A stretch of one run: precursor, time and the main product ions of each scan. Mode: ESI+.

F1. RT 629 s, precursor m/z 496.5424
major: 158.060,208.886,226.257,242.284,243.290,254.284,258.319,270.311,422.394,464.508,479.531,493.539,494.300,494.564. minor: 122.121,141.128,196.172,215.187,243.259,260.162,338.336,339.273,384.705,433.339,461.446,478.551,480.320,481.506.

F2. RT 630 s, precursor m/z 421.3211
major: 146.980,421.322. minor: 110.105,124.088,135.120,148.931,158.963,169.073,182.106,195.168,207.085,211.087,211.141,226.042,233.028,252.082,284.291,296.153,337.177,359.327,361.235,361.349,373.327,374.315,375.211,409.763,419.263,419.366.

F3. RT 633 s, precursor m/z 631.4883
major: 320.228,629.575,631.492. minor: 124.091,125.061,186.079,189.167,206.097,211.202,231.136,241.225,255.273,266.299,269.116,277.260,294.721,298.260,315.198,319.224,329.202,339.272,355.285,378.278,383.301,501.471,523.476,576.477,628.598.

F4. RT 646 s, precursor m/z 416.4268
major: 416.430. minor: 101.929,106.064,121.072,122.109,125.061,157.180,161.096,164.143,167.072,211.143,223.204,231.174,235.010,249.189,253.104,259.133,274.245,313.203,333.365,345.242,371.232,387.315,391.453,395.831.

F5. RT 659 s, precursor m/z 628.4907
major: 133.088,560.502,561.505,562.505. minor: 113.110,124.106,139.074,149.099,165.109,167.071,204.122,205.063,209.107,268.302,313.267,317.076,323.179,326.238,329.304,355.063,361.381,393.314,437.179,461.446,467.563,625.587,625.666,626.652.

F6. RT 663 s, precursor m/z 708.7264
major: 551.498,552.501,607.575,608.575,609.588,663.647,664.659. minor: 143.153,184.135,185.130,479.286,495.416,496.426,536.500,551.549,553.495,553.682,578.691,592.600,597.527,610.576,645.737,662.813,663.545,664.795,665.644,687.654,688.667.

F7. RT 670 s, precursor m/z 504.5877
major: 504.589. minor: 95.101,123.135,124.106,132.118,151.069,219.133,233.112,251.161,256.304,263.242,265.314,266.323,269.296,274.294,280.332,303.207,315.249,320.374,363.353,382.437,447.449,457.416,458.478,461.087,501.597,502.517,502.589.

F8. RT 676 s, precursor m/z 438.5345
major: 438.532. minor: 110.086,113.112,121.076,123.135,151.133,156.167,176.103,195.208,200.233,202.157,219.165,229.273,235.162,242.152,242.283,244.210,245.109,256.301,270.315,278.273,284.342,287.201,326.394,353.414,431.790,436.284,436.462.

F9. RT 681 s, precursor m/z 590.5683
major: 588.546,590.572. minor: 97.079,106.074,124.100,126.141,146.983,162.054,198.866,207.095,215.176,231.101,240.274,243.287,247.231,255.068,313.223,330.337,333.201,347.265,438.461,476.964,492.579,529.520,531.392,587.482,588.451,588.495.

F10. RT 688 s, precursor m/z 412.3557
major: 410.441,412.357. minor: 127.138,131.072,139.065,148.982,158.152,158.960,179.090,185.155,224.228,225.220,239.995,241.037,247.151,249.115,256.259,257.263,270.279,276.135,308.330,308.365,314.687,351.342,369.320,380.369,409.207,410.177.

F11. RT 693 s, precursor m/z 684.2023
major: 149.044,221.086,239.097,341.017,342.015,355.068,357.065,359.024,360.023,429.084,430.090,615.500. minor: 111.119,164.124,166.099,211.014,237.183,356.068,361.027,432.089,489.048,552.343,583.848,617.510,619.527,620.540,646.707,682.614.

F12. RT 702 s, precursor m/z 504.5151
major: 504.514. minor: 108.081,133.085,149.016,151.125,164.147,208.211,237.036,242.280,255.287,256.263,261.193,268.292,271.322,275.090,278.218,312.333,370.376,381.107,418.306,427.347,428.420,447.118,470.366,494.366,501.365,501.536,502.510.

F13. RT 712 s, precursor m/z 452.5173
major: 452.519. minor: 90.863,120.999,122.080,125.092,140.048,143.130,187.052,209.224,228.251,228.281,229.257,256.283,284.318,295.182,297.320,298.331,313.353,324.394,327.208,349.373,359.963,404.065,408.288,409.301,425.164,434.764,450.311.

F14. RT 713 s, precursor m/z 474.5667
major: 111.145,125.096,133.100,137.088,145.133,151.170,166.132,178.152,193.058,197.171,219.174,241.092,263.310,266.205,287.068,289.005,289.688,296.214,302.225,321.225,321.303,340.232,346.421,350.320,413.413,427.406,472.448,474.564.

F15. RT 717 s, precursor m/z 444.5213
major: 442.473,444.522. minor: 133.121,138.131,173.108,185.002,210.128,217.954,221.129,223.126,232.247,247.173,249.149,258.312,260.236,290.321,329.211,331.372,333.340,335.739,345.295,349.315,383.974,387.664,402.301,415.331.

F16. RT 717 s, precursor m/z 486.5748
major: 486.574. minor: 124.100,133.104,139.132,159.139,175.175,179.133,193.028,194.157,205.170,209.126,247.238,259.320,261.154,275.286,296.057,317.172,332.339,332.386,350.315,350.397,419.388,440.449,449.469,453.401,469.560,470.486,474.050.

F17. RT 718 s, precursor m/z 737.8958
major: 164.030,184.102,452.549,453.553,734.952. minor: 135.138,139.001,149.162,189.047,225.180,231.092,231.179,286.301,287.230,288.238,346.256,381.430,450.531,454.552,456.424,496.667,510.614,538.706,539.669,558.569,695.566,735.719,735.778.

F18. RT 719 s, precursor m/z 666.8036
major: 264.333,282.347,494.698,630.774. minor: 122.838,168.152,212.261,213.170,216.165,247.293,264.234,283.206,283.329,292.362,300.360,301.223,311.370,312.371,321.370,495.679,510.687,602.717,618.634,618.792,648.797,663.777,664.638,664.674.

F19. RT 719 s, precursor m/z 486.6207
major: 123.147,130.133,163.038,164.999,193.133,213.072,221.257,227.163,229.154,230.139,243.281,291.034,311.374,323.934,344.240,345.329,375.423,385.119,397.439,428.484,435.147,440.538,441.453,471.452,483.401,484.333,484.544,484.653.

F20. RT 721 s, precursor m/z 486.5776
major: 486.579. minor: 110.086,111.136,123.062,149.083,187.101,190.132,200.108,242.979,259.321,262.171,286.349,296.346,333.301,335.271,337.382,343.279,353.961,383.240,400.407,413.451,427.259,441.361,441.449,463.379,478.121,483.591,484.435.

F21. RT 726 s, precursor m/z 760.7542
major: 184.114,494.677,495.681. minor: 49.023,164.042,175.842,185.116,195.048,221.005,291.195,331.807,343.279,345.345,406.374,478.657,490.569,508.658,510.754,512.660,515.604,522.674,525.706,689.783,689.839,690.782,757.739,758.882,760.762.

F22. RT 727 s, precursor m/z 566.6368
major: 264.308,265.312,282.323. minor: 224.271,252.306,253.314,266.315,283.324,284.335,285.338,292.346.

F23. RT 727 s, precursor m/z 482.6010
major: 95.103,96.093,132.123,135.023,149.000,189.086,211.115,213.197,238.288,254.290,254.321,255.323,258.319,269.173,273.180,281.119,285.341,298.354,336.229,357.192,357.263,366.284,379.187,400.367,423.270,445.484,449.373,480.693.

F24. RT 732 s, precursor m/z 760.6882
major: 184.099. minor: 118.110,121.125,143.150,168.002,184.147,193.115,219.139,226.082,239.124,255.306,264.300,339.337,358.202,359.430,429.306,480.586,483.288,492.447,494.690,510.654,565.397,688.705,689.731,690.707,704.675,757.770,760.689.

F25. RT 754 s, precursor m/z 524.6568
major: 521.677,522.671,524.656. minor: 107.990,113.058,125.118,127.167,168.083,180.209,198.251,226.288,240.302,264.311,265.311,267.107,284.329,286.355,296.369,298.355,311.357,375.313,492.670,504.604,505.600,506.613,506.831,507.603,522.320.

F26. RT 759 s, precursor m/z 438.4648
major: 284.295,285.297,312.319,438.461. minor: 111.120,123.111,125.128,126.098,129.107,135.120,184.982,194.105,198.225,216.222,225.229,244.263,252.104,268.306,282.320,298.297,298.366,304.165,308.298,315.152,336.366,401.220,420.449,422.468.

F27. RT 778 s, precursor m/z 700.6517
major: 184.073. minor: 53.933,113.131,122.070,125.095,185.075,193.123,197.152,232.894,240.087,281.055,292.956,295.096,299.060,311.298,313.095,339.282,351.152,361.035,369.126,443.341,482.516,483.354,508.581,625.360,633.544,644.516,698.419.

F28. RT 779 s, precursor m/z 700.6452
major: 184.073,295.108. minor: 117.089,123.116,123.138,124.089,135.083,163.054,197.150,208.013,222.087,225.039,226.047,271.122,286.314,299.060,311.295,314.106,335.239,356.106,371.135,372.107,387.239,390.783,510.553,604.547,643.536,698.614.

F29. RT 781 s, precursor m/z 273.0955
major: 148.086,172.091,230.137,231.117. minor: 99.089,108.067,118.066,124.088,137.073,148.123,149.069,149.088,150.065,151.057,163.118,167.031,175.089,186.102,188.109,189.120,191.185,198.104,213.115,214.110,229.960,230.195,231.141,234.132.

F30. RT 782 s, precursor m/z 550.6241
major: 282.313,534.562,550.627. minor: 124.088,127.080,137.051,177.053,183.105,218.923,219.017,220.942,223.060,226.245,267.104,267.260,283.313,286.292,287.312,296.337,297.344,414.253,482.504,492.543,493.564,508.523,510.565,535.572,548.300.

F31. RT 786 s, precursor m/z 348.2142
major: 148.087,230.140,231.139. minor: 119.059,148.117,149.095,150.066,150.108,158.092,165.115,166.101,189.118,190.106,206.139,207.119,210.094,213.014,219.012,232.128,233.101,248.147,249.131,251.139,253.093,253.128,265.129,276.202,291.068.

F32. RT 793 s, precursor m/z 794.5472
major: 184.073. minor: 49.940,125.005,164.007,185.079,186.083,332.029,339.298,379.021,392.667,400.378,494.560,511.118,542.486,575.482,607.590,609.517,640.122,649.637,666.485,666.597,681.376,686.413,725.551,726.556,734.572,739.460,783.543.

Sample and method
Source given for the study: Pseudomonas aeruginosa group
Acquired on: maXis
Setting: pH 85
Material: sputum culture in artificial CF medium
Health: cystic fibrosis
Title: WinCF pH Experiments
